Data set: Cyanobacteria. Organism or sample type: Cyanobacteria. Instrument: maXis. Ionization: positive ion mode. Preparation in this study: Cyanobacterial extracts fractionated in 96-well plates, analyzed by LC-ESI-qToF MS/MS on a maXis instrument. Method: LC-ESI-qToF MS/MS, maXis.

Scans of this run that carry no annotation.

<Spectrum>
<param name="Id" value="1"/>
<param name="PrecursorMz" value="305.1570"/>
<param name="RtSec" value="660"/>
<masses>155.1076 203.9999 212.2301 235.1295 258.9965 285.1900 298.9714 303.1046 303.1413 305.1581</masses>
<heights>2 2 3 3 2 2 2 5 7 100</heights>
</Spectrum>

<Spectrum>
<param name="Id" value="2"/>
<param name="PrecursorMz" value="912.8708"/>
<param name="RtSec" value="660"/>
<masses>226.9529 308.3210 494.5652 495.5695 496.5753 522.5977 523.5961 524.5978 909.6387 910.6451</masses>
<heights>6 4 100 33 10 29 7 7 6 6</heights>
</Spectrum>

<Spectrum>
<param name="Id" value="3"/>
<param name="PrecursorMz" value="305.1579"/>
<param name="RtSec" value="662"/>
<masses>192.1309 212.2398 238.8973 289.1057 303.0998 303.1392 305.1578</masses>
<heights>4 3 5 4 3 5 100</heights>
</Spectrum>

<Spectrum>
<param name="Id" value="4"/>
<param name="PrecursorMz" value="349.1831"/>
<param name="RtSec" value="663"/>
<masses>123.0436 216.9250 227.1708 262.8835 331.1326 331.2738 337.1060 347.1685 347.6750 349.1848</masses>
<heights>5 7 5 5 6 4 5 10 5 100</heights>
</Spectrum>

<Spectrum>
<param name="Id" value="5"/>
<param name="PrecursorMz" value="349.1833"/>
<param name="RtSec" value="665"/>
<masses>101.0586 132.1379 229.1427 282.0662 346.0031 347.1359 347.1685 347.2057 347.2914 349.1837</masses>
<heights>3 3 3 4 3 4 12 3 5 100</heights>
</Spectrum>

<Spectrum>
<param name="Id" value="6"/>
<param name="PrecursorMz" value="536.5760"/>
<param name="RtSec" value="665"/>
<masses>265.9547 284.2938 286.3373 318.7947 471.7866 494.5240 533.3297 534.3355 534.5587 536.5765</masses>
<heights>13 19 12 12 16 17 32 11 12 100</heights>
</Spectrum>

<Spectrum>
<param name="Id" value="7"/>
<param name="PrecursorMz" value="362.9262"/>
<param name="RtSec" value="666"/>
<masses>90.9774 158.9636 166.8605 226.9512 279.1590 360.3560 361.1458 361.1854 361.2362 361.3688</masses>
<heights>8 94 9 100 8 10 23 14 13 16</heights>
</Spectrum>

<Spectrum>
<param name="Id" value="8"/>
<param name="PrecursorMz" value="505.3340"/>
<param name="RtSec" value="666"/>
<masses>184.8891 371.1635 437.2375 438.2258 441.2869 457.2795 502.4930 503.3108 503.4963 505.3337</masses>
<heights>6 11 14 6 6 7 26 16 24 100</heights>
</Spectrum>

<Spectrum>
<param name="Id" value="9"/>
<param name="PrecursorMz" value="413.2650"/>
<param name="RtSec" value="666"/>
<masses>158.9584 241.1665 301.1537 369.2141 371.1598 410.2988 411.2359 411.3719 411.4743 413.2663</masses>
<heights>10 10 16 10 23 11 10 10 11 100</heights>
</Spectrum>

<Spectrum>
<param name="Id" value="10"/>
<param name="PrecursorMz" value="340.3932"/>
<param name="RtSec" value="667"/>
<masses>118.9715 135.8678 189.1218 247.8981 254.8812 294.9690 299.2021 340.3935</masses>
<heights>8 8 9 8 8 9 8 100</heights>
</Spectrum>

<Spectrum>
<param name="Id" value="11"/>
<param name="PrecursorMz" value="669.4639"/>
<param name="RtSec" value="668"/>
<masses>226.9508 263.0902 295.1192 385.2354 527.3375 599.1577 666.9813 667.4395 667.4883 669.4646</masses>
<heights>17 7 7 10 7 8 9 10 9 100</heights>
</Spectrum>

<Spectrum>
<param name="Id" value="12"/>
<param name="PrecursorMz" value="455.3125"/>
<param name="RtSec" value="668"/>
<masses>231.2775 385.1756 413.2635 452.5157 452.9315 453.2178 453.3210 453.3905 453.5235 455.3138</masses>
<heights>10 15 19 39 10 15 12 100 31 49</heights>
</Spectrum>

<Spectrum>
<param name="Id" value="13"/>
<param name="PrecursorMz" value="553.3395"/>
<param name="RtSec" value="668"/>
<masses>385.1616 415.2913 441.2193 497.2756 498.2830 499.2868 550.3609 550.6183 551.3527 551.6266</masses>
<heights>9 11 12 100 30 8 8 10 27 13</heights>
</Spectrum>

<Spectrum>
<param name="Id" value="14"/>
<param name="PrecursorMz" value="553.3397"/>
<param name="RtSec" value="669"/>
<masses>298.2458 441.2112 460.3276 464.5349 497.2780 498.2897 499.2920 506.1523 551.3546 551.6308</masses>
<heights>6 7 7 7 100 25 12 6 26 10</heights>
</Spectrum>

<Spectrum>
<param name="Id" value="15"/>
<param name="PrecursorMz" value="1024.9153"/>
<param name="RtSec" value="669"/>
<masses>226.9534 294.9417 303.1534 311.1337 430.9148 456.8286 494.5644 495.5650 577.2021 958.8232</masses>
<heights>21 10 9 9 14 9 100 52 9 9</heights>
</Spectrum>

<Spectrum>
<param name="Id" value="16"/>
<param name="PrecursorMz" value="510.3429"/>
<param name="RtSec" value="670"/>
<masses>443.3148 469.3178 507.2095 507.3319 507.4544 507.8032 508.3342 508.4539 508.5793 510.3416</masses>
<heights>7 8 5 16 5 5 12 5 100 16</heights>
</Spectrum>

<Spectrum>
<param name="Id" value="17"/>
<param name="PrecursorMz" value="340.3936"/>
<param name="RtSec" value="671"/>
<masses>121.1522 143.0308 203.0573 304.8989 327.1821 338.2432 338.2724 338.3597 338.4042 340.3952</masses>
<heights>7 7 8 8 9 7 8 8 8 100</heights>
</Spectrum>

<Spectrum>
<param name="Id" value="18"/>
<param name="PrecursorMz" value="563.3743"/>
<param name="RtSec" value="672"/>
<masses>158.9647 211.0989 226.9520 362.9272 430.9124 561.3190 561.3926 561.4797 561.6041 563.3775</masses>
<heights>12 8 18 24 15 25 12 11 8 100</heights>
</Spectrum>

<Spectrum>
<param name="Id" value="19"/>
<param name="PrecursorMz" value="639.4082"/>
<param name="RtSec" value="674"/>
<masses>200.9527 226.9533 265.9592 311.2894 363.9404 562.1158 635.9131 636.4468 637.3904 639.4050</masses>
<heights>18 14 18 15 12 12 12 18 38 100</heights>
</Spectrum>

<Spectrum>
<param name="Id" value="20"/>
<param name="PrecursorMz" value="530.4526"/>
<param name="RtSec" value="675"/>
<masses>226.9550 233.1764 284.2914 312.3248 461.2806 487.3273 527.5565 528.3488 528.5613 530.4554</masses>
<heights>31 10 10 14 14 24 35 11 13 100</heights>
</Spectrum>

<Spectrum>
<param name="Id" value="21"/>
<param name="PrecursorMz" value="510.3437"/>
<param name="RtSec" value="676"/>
<masses>262.2527 371.1644 441.2994 490.4583 491.4556 507.3251 507.7995 508.3293 508.5827 510.3432</masses>
<heights>9 7 11 10 9 10 9 10 100 16</heights>
</Spectrum>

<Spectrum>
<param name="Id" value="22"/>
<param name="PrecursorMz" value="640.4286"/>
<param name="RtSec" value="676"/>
<masses>341.3213 371.1679 507.1321 520.5848 637.4069 637.4481 638.2170 638.3980 638.6718 640.4272</masses>
<heights>31 42 27 32 45 32 29 31 36 100</heights>
</Spectrum>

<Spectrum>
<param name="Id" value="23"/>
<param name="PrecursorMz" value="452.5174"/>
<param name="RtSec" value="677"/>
<masses>384.9780 385.1788 413.2674 449.2755 449.3028 449.3681 450.2723 450.3195 450.4550 452.5189</masses>
<heights>4 4 9 4 5 4 4 4 3 100</heights>
</Spectrum>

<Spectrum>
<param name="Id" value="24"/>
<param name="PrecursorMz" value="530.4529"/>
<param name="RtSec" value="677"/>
<masses>226.9510 312.3212 340.3644 341.3580 371.2439 487.3167 527.5503 528.5014 528.5482 530.4543</masses>
<heights>18 18 14 14 13 22 18 15 12 100</heights>
</Spectrum>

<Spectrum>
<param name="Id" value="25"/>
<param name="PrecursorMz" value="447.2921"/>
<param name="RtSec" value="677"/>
<masses>175.1520 226.9518 273.1662 345.1967 369.8991 444.4579 445.2350 445.2773 445.3562 447.2931</masses>
<heights>7 20 7 7 9 15 12 27 12 100</heights>
</Spectrum>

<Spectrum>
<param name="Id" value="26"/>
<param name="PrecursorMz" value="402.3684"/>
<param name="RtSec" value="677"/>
<masses>105.0712 150.0897 233.0973 283.2646 399.2677 399.3062 400.2231 400.3166 400.3734 402.3690</masses>
<heights>9 24 12 14 9 15 12 20 11 100</heights>
</Spectrum>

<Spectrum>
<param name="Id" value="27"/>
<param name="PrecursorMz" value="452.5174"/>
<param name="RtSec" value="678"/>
<masses>187.0350 214.2628 228.2685 385.1747 413.2639 414.2583 449.3526 449.3870 450.3069 452.5179</masses>
<heights>2 2 3 2 6 2 2 3 3 100</heights>
</Spectrum>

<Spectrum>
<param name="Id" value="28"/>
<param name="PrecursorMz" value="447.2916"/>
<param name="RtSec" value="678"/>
<masses>195.1329 203.1044 226.9486 242.9238 395.6967 444.3221 445.2346 445.2715 445.4447 447.2924</masses>
<heights>6 5 22 12 6 7 8 8 14 100</heights>
</Spectrum>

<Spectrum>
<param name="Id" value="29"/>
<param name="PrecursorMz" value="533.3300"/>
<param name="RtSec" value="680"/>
<masses>158.9631 226.9501 284.2978 331.2159 487.3143 488.3220 531.2636 531.3470 531.3842 533.3294</masses>
<heights>13 32 18 14 21 21 23 20 23 100</heights>
</Spectrum>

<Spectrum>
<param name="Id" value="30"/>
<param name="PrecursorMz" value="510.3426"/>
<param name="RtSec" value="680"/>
<masses>158.9660 371.1572 441.2941 442.2972 507.3304 507.5627 507.8073 508.3383 508.5822 510.3427</masses>
<heights>8 7 9 10 16 7 12 10 100 13</heights>
</Spectrum>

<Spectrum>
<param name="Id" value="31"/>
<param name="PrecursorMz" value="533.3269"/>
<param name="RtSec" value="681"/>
<masses>217.1273 226.9480 455.2390 487.3242 488.3250 490.8052 521.3682 531.2540 531.3669 531.3753</masses>
<heights>37 56 35 100 50 35 44 49 84 80</heights>
</Spectrum>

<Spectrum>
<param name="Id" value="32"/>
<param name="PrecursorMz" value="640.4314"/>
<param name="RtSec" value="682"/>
<masses>119.0997 124.0790 226.9542 371.1709 520.5761 573.3932 637.4011 637.4665 638.5161 638.6832</masses>
<heights>58 55 88 100 62 57 97 59 74 54</heights>
</Spectrum>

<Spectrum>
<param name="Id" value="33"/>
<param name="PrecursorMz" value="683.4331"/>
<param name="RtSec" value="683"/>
<masses>158.9686 203.0688 214.1231 226.9523 283.2575 651.4230 681.4038 681.4747 681.5330 683.4343</masses>
<heights>11 11 12 26 12 11 11 14 18 100</heights>
</Spectrum>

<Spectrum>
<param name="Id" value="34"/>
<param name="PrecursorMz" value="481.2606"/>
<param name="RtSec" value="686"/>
<masses>217.1066 256.2748 413.2646 441.2951 442.2988 478.5326 479.2975 479.3547 479.4678 481.2635</masses>
<heights>10 9 14 26 14 10 10 10 11 100</heights>
</Spectrum>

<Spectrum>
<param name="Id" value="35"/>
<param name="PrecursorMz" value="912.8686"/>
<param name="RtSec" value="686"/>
<masses>226.9538 371.1594 494.5660 495.5664 496.5757 522.5943 523.5975 531.2391 909.6391 910.6617</masses>
<heights>27 13 100 48 12 39 19 12 15 13</heights>
</Spectrum>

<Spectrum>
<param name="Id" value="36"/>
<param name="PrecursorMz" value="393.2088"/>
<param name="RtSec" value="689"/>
<masses>149.0249 158.9648 226.9540 324.9792 325.1156 376.3345 391.1986 391.2436 391.3093 393.2115</masses>
<heights>6 12 10 6 6 6 8 6 7 100</heights>
</Spectrum>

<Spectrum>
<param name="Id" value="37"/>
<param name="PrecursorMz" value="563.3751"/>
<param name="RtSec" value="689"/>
<masses>158.9636 226.9527 362.9308 430.9170 560.3939 561.3247 561.3691 561.3766 561.6045 563.3751</masses>
<heights>26 34 21 18 17 23 11 33 11 100</heights>
</Spectrum>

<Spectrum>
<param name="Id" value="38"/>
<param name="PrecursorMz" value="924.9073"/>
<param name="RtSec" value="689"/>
<masses>226.9488 430.9222 494.5644 495.5664 496.5717 522.5989 659.2902 789.9886 922.0109 923.0123</masses>
<heights>4 3 35 12 4 4 3 4 100 18</heights>
</Spectrum>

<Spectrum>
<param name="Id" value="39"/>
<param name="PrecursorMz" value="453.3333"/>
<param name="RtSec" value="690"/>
<masses>187.0373 210.1169 240.2648 268.7141 284.1893 360.7807 388.8653 413.2754 451.2154 453.3369</masses>
<heights>79 13 14 13 14 15 17 28 17 100</heights>
</Spectrum>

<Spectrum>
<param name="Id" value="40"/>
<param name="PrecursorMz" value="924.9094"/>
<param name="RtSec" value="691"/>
<masses>158.9661 226.9526 488.8765 494.5670 495.5676 677.9713 921.5978 921.6714 922.0093 923.0084</masses>
<heights>6 6 5 38 15 4 4 4 100 16</heights>
</Spectrum>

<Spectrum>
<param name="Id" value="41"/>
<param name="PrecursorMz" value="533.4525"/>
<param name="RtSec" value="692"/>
<masses>226.9520 398.3630 443.2638 488.3372 530.3729 531.3082 531.3602 531.3959 531.4478 533.4529</masses>
<heights>35 33 19 19 20 20 38 42 22 100</heights>
</Spectrum>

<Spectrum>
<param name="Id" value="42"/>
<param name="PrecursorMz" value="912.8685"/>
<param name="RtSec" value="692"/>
<masses>158.9669 430.9151 469.3413 494.5674 495.5668 522.6017 523.5966 524.6021 909.6346 910.6511</masses>
<heights>14 16 27 100 22 33 24 24 27 18</heights>
</Spectrum>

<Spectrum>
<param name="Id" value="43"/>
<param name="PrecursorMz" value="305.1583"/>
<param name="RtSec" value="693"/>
<masses>81.8681 119.1451 162.9070 183.1348 184.1381 246.0963 287.2033 303.1058 303.1389 305.1567</masses>
<heights>6 6 8 9 7 6 6 6 12 100</heights>
</Spectrum>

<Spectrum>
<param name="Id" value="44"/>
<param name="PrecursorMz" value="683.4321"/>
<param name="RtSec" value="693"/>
<masses>226.9508 242.9265 405.3269 447.9081 498.8950 613.3397 616.2903 681.3704 681.5371 683.4332</masses>
<heights>25 14 11 13 12 19 11 20 23 100</heights>
</Spectrum>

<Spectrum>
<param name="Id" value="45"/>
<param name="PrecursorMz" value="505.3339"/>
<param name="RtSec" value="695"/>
<masses>210.1283 229.0190 371.1487 373.2517 437.2370 459.4651 502.5315 503.2188 503.3148 505.3331</masses>
<heights>6 6 10 5 14 5 6 5 21 100</heights>
</Spectrum>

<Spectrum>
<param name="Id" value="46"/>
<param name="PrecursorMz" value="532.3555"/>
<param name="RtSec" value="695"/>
<masses>158.9672 226.9520 260.2367 362.9258 487.3211 497.8400 529.3292 529.5460 529.8127 532.3578</masses>
<heights>45 98 33 49 37 27 41 44 27 100</heights>
</Spectrum>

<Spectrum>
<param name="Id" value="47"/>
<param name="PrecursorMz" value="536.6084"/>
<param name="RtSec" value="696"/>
<masses>129.9899 158.9632 284.3359 286.3101 469.3136 533.3315 533.5535 534.3361 534.5533 536.6112</masses>
<heights>16 14 15 14 13 20 12 17 17 100</heights>
</Spectrum>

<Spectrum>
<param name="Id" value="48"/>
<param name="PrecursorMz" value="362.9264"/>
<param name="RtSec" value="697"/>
<masses>158.9646 226.9531 227.9527 307.1827 360.2255 360.3603 361.1527 361.2347 361.2784 361.3651</masses>
<heights>58 100 6 5 9 9 20 12 8 7</heights>
</Spectrum>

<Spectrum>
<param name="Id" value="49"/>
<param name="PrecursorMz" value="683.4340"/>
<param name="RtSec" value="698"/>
<masses>158.9646 226.9531 283.2654 342.8744 394.3658 540.3927 601.2740 613.3342 681.5341 683.4316</masses>
<heights>12 24 12 12 15 13 16 13 23 100</heights>
</Spectrum>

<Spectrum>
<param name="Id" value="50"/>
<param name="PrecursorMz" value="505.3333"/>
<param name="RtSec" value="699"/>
<masses>121.0669 133.0891 159.9663 170.0872 196.1128 371.1669 437.2390 503.2794 503.3163 505.3344</masses>
<heights>5 6 5 6 6 8 13 25 10 100</heights>
</Spectrum>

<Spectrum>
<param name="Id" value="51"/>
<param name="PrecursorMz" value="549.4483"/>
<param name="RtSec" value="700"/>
<masses>129.9894 172.0656 226.9549 254.1575 255.2342 268.3066 508.9840 546.3998 547.3062 549.4468</masses>
<heights>6 6 11 7 6 10 6 7 15 100</heights>
</Spectrum>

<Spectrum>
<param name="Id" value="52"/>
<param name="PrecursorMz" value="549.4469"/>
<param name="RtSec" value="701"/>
<masses>155.0706 256.2707 283.1940 481.2676 503.2582 546.5115 547.3040 547.3401 547.3705 549.4474</masses>
<heights>8 11 8 15 7 11 17 11 17 100</heights>
</Spectrum>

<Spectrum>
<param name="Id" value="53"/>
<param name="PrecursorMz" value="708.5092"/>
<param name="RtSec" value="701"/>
<masses>439.2034 495.2676 496.2659 497.2707 551.3266 552.3274 607.3963 663.4529 664.4559 708.5094</masses>
<heights>33 87 20 17 68 38 30 100 55 86</heights>
</Spectrum>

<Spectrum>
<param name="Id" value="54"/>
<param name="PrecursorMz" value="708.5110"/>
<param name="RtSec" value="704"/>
<masses>439.2020 440.2010 495.2655 496.2663 551.3278 552.3304 607.3895 663.4536 664.4581 708.5116</masses>
<heights>24 7 100 31 55 21 18 67 28 80</heights>
</Spectrum>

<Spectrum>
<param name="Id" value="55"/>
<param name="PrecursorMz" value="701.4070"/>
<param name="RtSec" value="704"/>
<masses>158.9640 226.9507 362.9276 430.9149 498.8981 634.8722 669.4738 698.4812 698.9798 701.4055</masses>
<heights>28 52 15 34 11 12 11 21 18 100</heights>
</Spectrum>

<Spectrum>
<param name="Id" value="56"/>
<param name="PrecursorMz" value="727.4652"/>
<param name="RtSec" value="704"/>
<masses>685.4360 686.4387 687.4415</masses>
<heights>100 50 13</heights>
</Spectrum>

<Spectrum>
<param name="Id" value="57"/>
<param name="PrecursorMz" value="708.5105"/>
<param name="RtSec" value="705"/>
<masses>439.2013 495.2664 496.2675 497.2716 551.3269 552.3306 607.3912 663.4529 664.4553 708.5096</masses>
<heights>17 100 22 7 48 17 14 58 25 62</heights>
</Spectrum>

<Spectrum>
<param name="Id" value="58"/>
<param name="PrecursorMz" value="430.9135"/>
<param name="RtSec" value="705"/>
<masses>158.9698 222.2212 226.9519 294.9371 311.2933 312.2965 320.8695 428.4713 429.2982 429.3482</masses>
<heights>14 8 100 11 14 26 10 9 14 9</heights>
</Spectrum>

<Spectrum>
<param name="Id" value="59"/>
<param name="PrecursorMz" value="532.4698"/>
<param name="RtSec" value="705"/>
<masses>162.9121 172.8625 215.1257 226.9529 487.3241 529.3216 529.5519 530.3136 530.5814 532.4677</masses>
<heights>5 5 5 12 6 8 5 10 5 100</heights>
</Spectrum>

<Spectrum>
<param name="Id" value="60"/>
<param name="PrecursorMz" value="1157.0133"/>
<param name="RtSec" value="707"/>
<masses>265.9577 494.5657 495.5670 496.4601 496.5672 496.6552 497.5649 498.8972 685.4373 1157.0081</masses>
<heights>5 100 39 6 9 6 5 10 9 14</heights>
</Spectrum>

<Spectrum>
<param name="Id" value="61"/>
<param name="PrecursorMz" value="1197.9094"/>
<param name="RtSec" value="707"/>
<masses>226.9471 243.9405 465.2167 535.4691 536.4686 537.4302 537.4801 537.6110 685.4324 686.4322</masses>
<heights>17 8 10 100 41 8 10 8 16 10</heights>
</Spectrum>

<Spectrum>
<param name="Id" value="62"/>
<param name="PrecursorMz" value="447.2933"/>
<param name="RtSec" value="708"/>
<masses>158.9635 173.0204 226.9508 242.9271 243.9421 311.3055 444.3344 444.4009 445.2402 447.2926</masses>
<heights>7 5 6 4 5 4 4 4 9 100</heights>
</Spectrum>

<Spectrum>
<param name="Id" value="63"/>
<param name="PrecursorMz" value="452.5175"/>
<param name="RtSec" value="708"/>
<masses>226.9485 300.7392 317.9067 348.1868 409.2350 413.2531 449.2922 449.3650 450.2704 452.5189</masses>
<heights>11 7 8 8 8 11 8 12 10 100</heights>
</Spectrum>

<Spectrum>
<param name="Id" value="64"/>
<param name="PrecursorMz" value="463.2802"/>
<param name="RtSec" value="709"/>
<masses>149.0217 158.9642 226.9527 242.2741 371.2377 393.2044 394.2115 401.2701 460.2162 461.2706</masses>
<heights>21 55 67 27 36 23 26 21 24 100</heights>
</Spectrum>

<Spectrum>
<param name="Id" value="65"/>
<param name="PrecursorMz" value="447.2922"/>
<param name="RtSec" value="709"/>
<masses>149.0230 226.9472 242.9277 244.0121 296.7731 399.2596 444.3246 445.2491 445.4671 447.2929</masses>
<heights>9 8 7 6 6 6 12 8 6 100</heights>
</Spectrum>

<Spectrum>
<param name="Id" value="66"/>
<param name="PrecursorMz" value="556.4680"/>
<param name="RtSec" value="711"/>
<masses>226.9534 326.3369 352.9012 354.8946 553.3818 554.2913 554.3793 554.5748 554.8690 556.4714</masses>
<heights>10 9 7 7 17 7 10 11 12 100</heights>
</Spectrum>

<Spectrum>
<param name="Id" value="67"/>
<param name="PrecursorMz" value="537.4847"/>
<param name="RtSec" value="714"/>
<masses>254.2894 262.2543 282.3137 499.4797 516.4766 517.4797 534.4783 535.3284 535.4731 537.4838</masses>
<heights>18 37 19 30 26 25 31 22 26 100</heights>
</Spectrum>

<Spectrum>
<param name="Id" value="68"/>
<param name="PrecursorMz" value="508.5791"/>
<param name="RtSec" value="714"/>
<masses>226.9501 254.3001 255.1482 371.1728 441.2963 469.3282 494.5201 505.3330 506.3347 508.5811</masses>
<heights>12 7 6 7 7 11 7 36 39 100</heights>
</Spectrum>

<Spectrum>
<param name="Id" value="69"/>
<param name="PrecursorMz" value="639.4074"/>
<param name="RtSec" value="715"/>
<masses>149.1357 223.0975 226.9525 282.3069 371.1647 502.0860 601.6161 636.3958 637.4858 639.4059</masses>
<heights>10 11 12 14 10 10 12 11 15 100</heights>
</Spectrum>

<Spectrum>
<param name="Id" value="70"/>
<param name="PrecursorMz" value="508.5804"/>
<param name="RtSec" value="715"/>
<masses>226.9554 371.1631 439.1521 441.2932 469.3294 505.3340 506.3395 506.3831 506.5542 508.5813</masses>
<heights>6 6 5 10 11 26 14 6 7 100</heights>
</Spectrum>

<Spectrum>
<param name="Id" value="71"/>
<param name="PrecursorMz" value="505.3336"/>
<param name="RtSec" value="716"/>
<masses>236.2039 252.8855 259.1118 320.8704 331.6650 371.1585 439.1478 503.2763 503.4074 505.3345</masses>
<heights>6 6 7 10 7 10 11 7 65 100</heights>
</Spectrum>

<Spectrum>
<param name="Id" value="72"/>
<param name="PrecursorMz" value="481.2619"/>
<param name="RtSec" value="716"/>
<masses>135.0524 156.1704 158.9709 165.0965 183.1726 196.1043 355.0726 442.3073 479.3629 481.2624</masses>
<heights>8 7 7 8 7 7 7 12 8 100</heights>
</Spectrum>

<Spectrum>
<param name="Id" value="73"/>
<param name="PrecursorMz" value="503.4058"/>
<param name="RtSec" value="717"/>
<masses>137.0908 226.9517 314.6682 437.2375 500.5269 501.3388 501.3779 501.4596 501.5172 503.4096</masses>
<heights>7 8 7 14 15 14 8 7 7 100</heights>
</Spectrum>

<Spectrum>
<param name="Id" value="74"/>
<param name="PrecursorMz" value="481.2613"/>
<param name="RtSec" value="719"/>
<masses>202.0884 226.9542 269.9551 296.3445 297.1571 411.1215 413.2832 441.2939 478.7325 481.2635</masses>
<heights>7 8 7 9 8 7 8 16 9 100</heights>
</Spectrum>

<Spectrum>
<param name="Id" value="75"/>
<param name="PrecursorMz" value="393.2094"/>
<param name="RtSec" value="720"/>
<masses>123.9414 158.9662 191.0618 227.9511 267.0819 297.2360 311.2038 333.1671 391.2518 393.2088</masses>
<heights>8 12 10 7 8 9 7 8 7 100</heights>
</Spectrum>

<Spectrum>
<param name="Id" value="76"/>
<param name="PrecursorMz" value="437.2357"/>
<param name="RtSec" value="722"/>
<masses>150.0217 214.2511 287.1429 320.8678 347.0851 367.2512 371.1581 406.2133 434.3085 437.2381</masses>
<heights>9 10 8 11 9 9 7 11 10 100</heights>
</Spectrum>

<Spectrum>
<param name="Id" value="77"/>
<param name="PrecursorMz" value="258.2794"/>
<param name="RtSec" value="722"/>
<masses>135.0571 141.9096 146.0673 162.1333 188.9741 189.0877 233.0578 256.2577 256.2975 258.2794</masses>
<heights>11 12 10 12 12 23 11 12 19 100</heights>
</Spectrum>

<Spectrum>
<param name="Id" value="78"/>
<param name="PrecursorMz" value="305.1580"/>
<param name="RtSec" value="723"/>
<masses>193.0837 232.1423 235.1333 245.0985 273.9661 291.7954 303.1408 303.1783 303.2644 305.1587</masses>
<heights>2 2 5 2 2 2 5 3 2 100</heights>
</Spectrum>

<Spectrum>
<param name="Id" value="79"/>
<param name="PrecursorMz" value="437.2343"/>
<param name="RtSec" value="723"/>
<masses>158.9610 184.8877 210.0420 228.2369 266.9944 282.9561 321.8653 371.1624 435.3429 437.2328</masses>
<heights>10 14 8 9 8 8 13 20 13 100</heights>
</Spectrum>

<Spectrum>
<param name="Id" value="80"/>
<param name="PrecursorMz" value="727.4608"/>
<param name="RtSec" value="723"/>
<masses>226.9523 252.8792 522.5912 557.2899 685.4305 685.5172 686.4321 687.4312 689.4603 727.4649</masses>
<heights>28 13 15 12 100 11 33 12 13 65</heights>
</Spectrum>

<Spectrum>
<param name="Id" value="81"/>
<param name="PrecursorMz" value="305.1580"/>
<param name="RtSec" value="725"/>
<masses>199.1482 239.0877 264.0364 303.1091 303.1429 303.2571 305.1574</masses>
<heights>6 4 4 9 4 5 100</heights>
</Spectrum>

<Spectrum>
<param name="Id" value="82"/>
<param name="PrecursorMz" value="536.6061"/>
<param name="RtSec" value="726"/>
<masses>149.0450 226.9485 256.2683 265.9655 533.3274 534.2706 534.3385 534.4802 534.5602 536.6086</masses>
<heights>17 25 15 32 22 18 19 37 18 100</heights>
</Spectrum>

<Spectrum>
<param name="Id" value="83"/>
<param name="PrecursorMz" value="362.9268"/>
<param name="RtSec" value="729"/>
<masses>90.9755 158.9635 226.9516 227.9587 228.9559 303.0805 327.0201 328.2774 331.2119 360.2419</masses>
<heights>8 53 100 9 14 8 9 9 8 17</heights>
</Spectrum>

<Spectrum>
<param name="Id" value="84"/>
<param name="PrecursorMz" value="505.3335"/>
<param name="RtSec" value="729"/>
<masses>108.0790 165.0146 183.1025 336.1417 369.8797 437.2399 438.2350 503.3045 503.5247 505.3345</masses>
<heights>4 4 6 4 4 9 6 11 5 100</heights>
</Spectrum>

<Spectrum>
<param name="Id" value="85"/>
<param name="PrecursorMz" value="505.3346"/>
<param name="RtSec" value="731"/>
<masses>122.1048 289.6878 311.3408 437.2349 459.2238 496.3050 503.2812 503.3172 503.4066 505.3328</masses>
<heights>9 7 7 12 9 7 20 11 9 100</heights>
</Spectrum>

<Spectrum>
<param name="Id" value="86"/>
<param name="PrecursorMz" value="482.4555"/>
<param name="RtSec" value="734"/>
<masses>146.0854 158.9634 296.3310 370.3297 371.3360 385.2434 415.2787 441.2984 480.5432 482.4558</masses>
<heights>10 12 10 15 13 10 11 30 19 100</heights>
</Spectrum>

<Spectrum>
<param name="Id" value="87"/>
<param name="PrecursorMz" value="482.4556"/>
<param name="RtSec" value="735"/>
<masses>134.1174 146.0806 169.0531 288.3448 311.0813 370.3274 447.3458 479.2339 480.5526 482.4577</masses>
<heights>10 10 9 10 11 29 10 10 35 100</heights>
</Spectrum>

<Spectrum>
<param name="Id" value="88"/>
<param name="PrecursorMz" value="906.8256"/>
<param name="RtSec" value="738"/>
<masses>226.9520 294.9387 362.9264 430.9171 495.5651 498.8974 532.2259 566.8993 903.5684 903.6906</masses>
<heights>100 15 17 20 17 22 16 26 33 19</heights>
</Spectrum>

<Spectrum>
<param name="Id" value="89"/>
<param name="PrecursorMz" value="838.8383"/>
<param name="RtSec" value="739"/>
<masses>158.9644 226.9512 362.9262 413.2687 430.9119 498.8997 566.8871 634.8724 702.8628 770.8444</masses>
<heights>20 100 32 22 50 21 66 30 67 38</heights>
</Spectrum>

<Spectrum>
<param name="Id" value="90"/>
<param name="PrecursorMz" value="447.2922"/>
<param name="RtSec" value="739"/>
<masses>173.0263 190.9904 226.9473 243.9429 381.2615 444.3527 444.4457 445.2371 445.2701 447.2911</masses>
<heights>13 10 13 8 9 9 9 16 15 100</heights>
</Spectrum>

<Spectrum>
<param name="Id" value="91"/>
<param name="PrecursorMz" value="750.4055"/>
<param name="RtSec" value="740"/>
<masses>226.9504 466.5277 683.4245 694.3528 709.3813 710.3877 711.3798 712.3810 746.8465 747.8453</masses>
<heights>17 10 16 11 100 51 46 30 20 24</heights>
</Spectrum>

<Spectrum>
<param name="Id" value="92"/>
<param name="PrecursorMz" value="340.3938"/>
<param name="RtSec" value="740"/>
<masses>159.0061 184.8829 271.0256 273.1299 295.0921 301.1538 301.2021 321.1693 338.3494 340.3971</masses>
<heights>9 10 10 9 10 10 10 9 10 100</heights>
</Spectrum>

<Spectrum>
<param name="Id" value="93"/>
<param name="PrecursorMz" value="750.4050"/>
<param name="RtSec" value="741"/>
<masses>226.9539 447.9081 494.5594 685.4226 709.3797 710.3802 711.3801 712.3820 746.8548 748.5326</masses>
<heights>6 8 4 5 100 43 55 24 6 7</heights>
</Spectrum>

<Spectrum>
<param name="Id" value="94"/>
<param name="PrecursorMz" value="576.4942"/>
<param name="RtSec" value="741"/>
<masses>371.1662 439.1597 492.5521 536.5870 573.4052 573.5460 573.9024 574.4855 574.5485 576.4959</masses>
<heights>14 15 20 13 12 12 16 14 14 100</heights>
</Spectrum>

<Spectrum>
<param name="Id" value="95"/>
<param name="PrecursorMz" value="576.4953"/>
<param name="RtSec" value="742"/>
<masses>256.2666 487.3178 493.5513 573.3329 573.4022 573.5398 573.8448 574.4952 574.5557 576.4960</masses>
<heights>3 3 3 5 5 5 5 4 4 100</heights>
</Spectrum>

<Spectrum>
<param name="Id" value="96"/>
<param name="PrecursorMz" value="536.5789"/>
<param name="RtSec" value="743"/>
<masses>265.9617 268.2958 284.2959 336.9355 492.5558 533.3300 534.3318 534.5103 534.5529 536.5776</masses>
<heights>17 13 13 10 9 18 15 10 15 100</heights>
</Spectrum>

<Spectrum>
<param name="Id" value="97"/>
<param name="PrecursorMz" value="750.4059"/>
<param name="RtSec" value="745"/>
<masses>693.3495 694.3517 709.3803 710.3837 711.3782 712.3829 713.3856</masses>
<heights>7 5 100 45 50 20 4</heights>
</Spectrum>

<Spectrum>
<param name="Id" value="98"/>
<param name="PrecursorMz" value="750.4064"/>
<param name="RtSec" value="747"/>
<masses>226.9517 494.5625 693.3470 694.3539 695.3472 709.3796 710.3840 711.3798 712.3828 713.3902</masses>
<heights>3 2 7 2 2 100 46 60 19 7</heights>
</Spectrum>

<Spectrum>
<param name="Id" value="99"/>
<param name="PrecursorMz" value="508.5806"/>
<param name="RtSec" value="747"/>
<masses>226.2566 226.9526 256.2936 371.1660 469.3116 505.3346 505.4987 506.3425 506.5479 508.5805</masses>
<heights>2 3 2 1 2 10 2 3 1 100</heights>
</Spectrum>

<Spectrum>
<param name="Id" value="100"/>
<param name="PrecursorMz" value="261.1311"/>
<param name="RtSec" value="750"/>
<masses>151.8949 188.9851 219.1054 259.0736 259.1104 259.2868 261.1310</masses>
<heights>3 4 5 4 4 5 100</heights>
</Spectrum>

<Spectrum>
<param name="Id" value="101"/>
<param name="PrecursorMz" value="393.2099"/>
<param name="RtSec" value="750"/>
<masses>158.9639 227.9514 255.9533 303.2991 309.2026 362.1886 362.7001 391.1530 391.2050 393.2090</masses>
<heights>8 8 7 7 7 6 7 6 13 100</heights>
</Spectrum>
